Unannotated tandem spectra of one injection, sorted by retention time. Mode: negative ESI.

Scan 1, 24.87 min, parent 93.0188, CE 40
76.9875  62, 74.9907  100, 73.0115  55, 65.0395  37

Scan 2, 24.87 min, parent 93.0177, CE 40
76.9876  60, 74.9906  100, 73.0114  55, 65.0396  28

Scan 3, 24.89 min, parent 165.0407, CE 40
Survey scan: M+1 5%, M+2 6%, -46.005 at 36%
165.0410  21, 149.0094  100, 121.0293  22, 91.0220  5, 79.9573  56, 74.9907  8

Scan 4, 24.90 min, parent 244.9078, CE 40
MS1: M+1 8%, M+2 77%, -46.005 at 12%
244.9081  100, 235.2782  4, 143.2042  4, 112.8543  4, 105.1989  4, 66.8792  3, 64.8082  4, 56.3837  3

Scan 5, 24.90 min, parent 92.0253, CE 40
92.0267  5, 92.0216  14, 75.9943  17, 75.9901  100, 74.9906  30, 60.9667  5, 59.9670  7

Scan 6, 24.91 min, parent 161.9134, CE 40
161.9137  17, 115.9206  100

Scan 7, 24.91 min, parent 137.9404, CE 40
137.9406  10, 111.9374  20, 108.0216  100

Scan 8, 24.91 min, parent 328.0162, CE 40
166.0540  4, 116.9285  100, 99.9256  5

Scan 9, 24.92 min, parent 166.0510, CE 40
166.0541  100, 80.9651  3, 79.9573  54, 68.9957  6

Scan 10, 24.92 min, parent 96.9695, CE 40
96.9696  19, 78.9590  100

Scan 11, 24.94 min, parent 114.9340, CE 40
114.9340  100, 97.9312  24, 71.0501  6, 71.0138  2

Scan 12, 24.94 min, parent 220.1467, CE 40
220.1468  100, 205.1231  27, 148.0532  6, 134.0695  2, 116.9286  2, 55.0467  1, 55.0440  2

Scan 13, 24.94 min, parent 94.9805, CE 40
78.9590  21, 77.9695  100

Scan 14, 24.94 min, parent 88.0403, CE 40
88.0482  94, 88.0404  100

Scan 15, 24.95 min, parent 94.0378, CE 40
94.0379  100, 76.9700  68, 66.0348  8

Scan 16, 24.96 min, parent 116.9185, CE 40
99.9257  100

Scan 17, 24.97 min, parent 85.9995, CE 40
86.0612  4, 86.0326  3, 86.0243  8, 85.9996  100

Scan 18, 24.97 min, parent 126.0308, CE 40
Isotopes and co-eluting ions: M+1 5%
126.0304  100, 60.0631  13, 55.0300  20

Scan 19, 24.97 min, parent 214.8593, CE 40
214.8592  71, 197.8565  100, 116.9284  38, 114.9339  37

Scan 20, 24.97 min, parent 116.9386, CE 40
99.9257  100

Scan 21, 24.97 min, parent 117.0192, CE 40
99.9257  100

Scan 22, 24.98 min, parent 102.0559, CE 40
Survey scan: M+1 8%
102.0561  100, 80.9336  7, 75.0821  7, 73.0294  50, 61.9881  18, 52.9970  7

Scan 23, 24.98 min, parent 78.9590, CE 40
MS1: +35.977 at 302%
78.9590  100, 78.9188  6

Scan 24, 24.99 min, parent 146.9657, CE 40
65.9174  10, 61.9881  100

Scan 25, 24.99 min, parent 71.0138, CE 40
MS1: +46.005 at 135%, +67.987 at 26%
71.0138  100, 52.8371  7

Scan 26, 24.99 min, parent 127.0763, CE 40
127.0762  100, 57.0341  14

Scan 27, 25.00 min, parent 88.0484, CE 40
88.0482  100, 79.9613  10, 53.7539  11

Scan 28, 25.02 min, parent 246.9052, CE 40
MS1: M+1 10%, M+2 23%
246.9054  100, 189.2272  4, 111.0082  3, 52.0576  4

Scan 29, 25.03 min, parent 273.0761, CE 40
116.9285  100, 61.9882  36

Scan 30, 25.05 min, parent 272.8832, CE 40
272.8833  23, 116.9284  100, 61.9882  21

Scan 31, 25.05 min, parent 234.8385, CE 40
220.1468  100, 208.8589  17, 205.1231  10, 190.8487  64, 177.0922  5, 99.9257  10

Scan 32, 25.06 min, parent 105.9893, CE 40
105.9894  12, 78.9589  80, 65.0144  26, 64.0191  23, 59.9963  100

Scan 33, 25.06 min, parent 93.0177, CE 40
76.9875  62, 74.9907  100, 73.0115  60, 65.0396  39

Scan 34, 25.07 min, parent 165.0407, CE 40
165.0409  21, 149.0094  100, 121.0294  22, 91.0220  4, 79.9573  46, 74.9906  8

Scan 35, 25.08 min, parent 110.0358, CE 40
110.0357  100, 55.0298  37

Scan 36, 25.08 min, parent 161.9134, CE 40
161.9137  19, 115.9206  100

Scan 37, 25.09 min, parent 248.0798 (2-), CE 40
486.5665  3, 348.0228  3, 248.0798  100, 233.2124  5, 223.4571  4, 191.0096  5, 184.5043  12, 184.0016  79, 176.9928  7, 79.9573  4

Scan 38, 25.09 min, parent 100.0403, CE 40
100.0405  12, 58.0296  100

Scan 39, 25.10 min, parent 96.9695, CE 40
96.9696  19, 78.9590  100

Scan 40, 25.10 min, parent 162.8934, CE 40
162.8934  100, 148.0530  2, 147.0303  3, 145.8909  6, 135.0815  1, 121.0518  2, 116.9207  30, 89.0427  4, 78.9587  1, 61.9883  6

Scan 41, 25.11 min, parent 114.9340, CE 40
114.9340  100, 97.9312  23, 71.0501  10, 71.0134  2

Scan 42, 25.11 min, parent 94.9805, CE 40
78.9589  16, 77.9695  100

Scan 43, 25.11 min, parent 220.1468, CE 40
220.1469  100, 205.1234  28, 202.8504  2, 201.0126  1, 148.0531  6, 134.0696  1, 116.9281  2, 55.0442  1

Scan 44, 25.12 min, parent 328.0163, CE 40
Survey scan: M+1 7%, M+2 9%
166.0543  4, 116.9284  100

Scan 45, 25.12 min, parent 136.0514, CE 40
109.9420  100

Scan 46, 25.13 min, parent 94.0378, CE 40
94.0379  100, 76.9700  60, 66.0348  10

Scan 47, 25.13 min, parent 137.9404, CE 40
137.9407  12, 111.9374  21, 108.0216  100

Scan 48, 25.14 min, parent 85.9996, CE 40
85.9996  100, 51.9455  2

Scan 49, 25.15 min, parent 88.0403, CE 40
88.0406  100, 67.9976  14, 51.3591  14

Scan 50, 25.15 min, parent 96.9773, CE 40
96.9774  6, 78.9666  13, 78.9590  100

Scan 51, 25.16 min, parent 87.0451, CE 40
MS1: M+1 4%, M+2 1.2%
87.0451  100, 78.9588  2

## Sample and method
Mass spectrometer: Thermo Q Exactive HF-X Orbitrap
Study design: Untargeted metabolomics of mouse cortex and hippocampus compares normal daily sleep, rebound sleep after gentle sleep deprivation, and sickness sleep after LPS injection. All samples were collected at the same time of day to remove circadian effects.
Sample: method: data-dependent MS/MS, negative mode; run type: pooled QC; material: Brain; chromatography: HILIC; SeQuant ZIC- pHILIC (150 x 2.1mm,5um)
Project: Balancing brain metabolic states during sickness and recovery sleep
